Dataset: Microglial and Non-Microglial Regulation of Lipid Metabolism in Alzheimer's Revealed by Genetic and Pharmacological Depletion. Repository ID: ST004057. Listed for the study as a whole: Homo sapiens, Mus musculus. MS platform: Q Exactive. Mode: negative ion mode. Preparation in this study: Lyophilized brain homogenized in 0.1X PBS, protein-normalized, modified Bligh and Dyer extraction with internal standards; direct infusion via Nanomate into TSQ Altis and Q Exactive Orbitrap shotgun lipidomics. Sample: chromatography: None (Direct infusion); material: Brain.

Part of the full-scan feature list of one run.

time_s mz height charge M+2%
214 754.493 6.4e4 - -
214 790.592 6.2e4 - -
214 631.485 5.8e4 - -
214 785.486 5.7e4 - -
214 670.956 5.4e4 - -
214 520.965 5.3e4 - -
214 702.541 4.8e4 - -
214 946.577 4.8e4 - -
214 845.606 4.8e4 - -
214 834.568 4.7e4 - -
214 879.497 4.5e4 - -
215 575.944 5.7e4 - -
215 888.664 5.7e4 - -
215 842.586 5.6e4 - -
215 779.477 4.9e4 - -
215 832.540 4.5e4 - -
215 872.589 6.3e4 - -
215 806.566 6.3e4 - -
215 984.934 4.8e4 - -
216 848.591 5.6e4 - -
216 569.440 4.9e4 - -
216 721.500 6.0e4 - -
216 560.452 5.4e4 - -
216 760.482 4.2e4 - -
217 738.386 5.7e4 - -
217 769.498 4.6e4 - -
217 776.477 4.2e4 - -
217 604.513 3.7e4 - -
217 744.411 5.8e4 - -
217 916.506 5.7e4 - -
217 876.582 5.2e4 - -
217 818.578 5.1e4 - -
217 833.515 5.1e4 - -
217 801.481 4.8e4 - -
218 817.611 5.7e4 - -
218 610.448 5.2e4 - -
219 510.455 4.2e4 - -
220 836.469 6.0e4 - -
220 781.512 4.5e4 - -
220 807.675 5.1e4 - -
220 878.518 5.0e4 - -
220 850.566 4.1e4 - -
221 779.477 4.6e4 - -
221 770.949 4.3e4 - -
222 560.451 3.7e4 - -
223 544.369 5.2e4 - -
223 858.942 5.0e4 - -
223 844.943 4.7e4 - -
223 583.427 4.7e4 - -
223 919.938 4.6e4 - -
223 886.937 4.5e4 - -
223 871.928 4.4e4 - -
223 825.520 4.0e4 - -
223 788.972 3.9e4 - -
223 553.967 3.9e4 - -
223 918.944 3.7e4 - -
223 781.473 3.6e4 - -
223 721.939 3.6e4 - -
223 784.948 5.1e4 - -
223 549.317 4.3e4 - -
223 752.958 4.3e4 - -
223 690.962 3.8e4 - -
225 918.830 5.4e4 - -
225 902.929 5.2e4 - -
225 938.928 4.8e4 - -
225 842.947 4.7e4 - -
226 958.937 4.9e4 - -
226 988.839 4.3e4 - -
226 684.954 3.9e4 - -
227 802.938 6.3e4 - -
227 971.919 5.8e4 - -
227 908.939 4.8e4 - -
227 655.948 4.6e4 - -
227 990.942 4.0e4 - -
227 501.963 3.5e4 - -
227 740.959 3.5e4 - -
227 844.539 3.4e4 - -
227 809.933 6.1e4 - -
228 542.372 6.3e4 - -
228 534.952 4.5e4 - -
228 793.554 4.2e4 - -
228 900.936 4.1e4 - -
228 753.954 3.1e4 - -
229 836.923 6.0e4 - -
229 940.944 5.2e4 - -
229 652.965 5.1e4 - -
229 741.938 3.4e4 - -
230 510.961 5.3e4 - -
230 869.950 5.4e4 - -
230 559.406 3.7e4 - -
231 942.941 6.0e4 - -
231 818.933 6.0e4 - -
231 670.955 5.2e4 - -
231 844.602 5.0e4 - -
231 598.429 4.5e4 - -
231 569.440 4.3e4 - -
231 700.965 3.6e4 - -
231 848.591 3.6e4 - -
231 502.975 5.5e4 - -
231 606.886 5.4e4 - -
231 690.961 5.3e4 - -
231 693.441 4.9e4 - -
231 610.448 4.6e4 - -
231 950.932 4.2e4 - -
231 876.426 4.0e4 - -
231 600.973 3.8e4 - -
231 550.976 3.7e4 - -
231 941.916 3.7e4 - -
231 743.437 3.6e4 - -
231 908.636 3.5e4 - -
232 672.877 5.2e4 - -
232 744.950 4.4e4 - -
232 974.928 3.4e4 - -
233 815.551 5.2e4 - -
233 888.664 3.3e4 - -
234 570.946 5.6e4 - -
234 641.944 5.0e4 - -
234 902.929 3.9e4 - -
236 887.844 5.2e4 - -
236 961.933 4.7e4 - -
236 721.939 4.1e4 - -
236 560.958 6.1e4 - -
236 944.936 5.2e4 - -
237 843.627 4.8e4 - -
238 520.965 6.2e4 - -
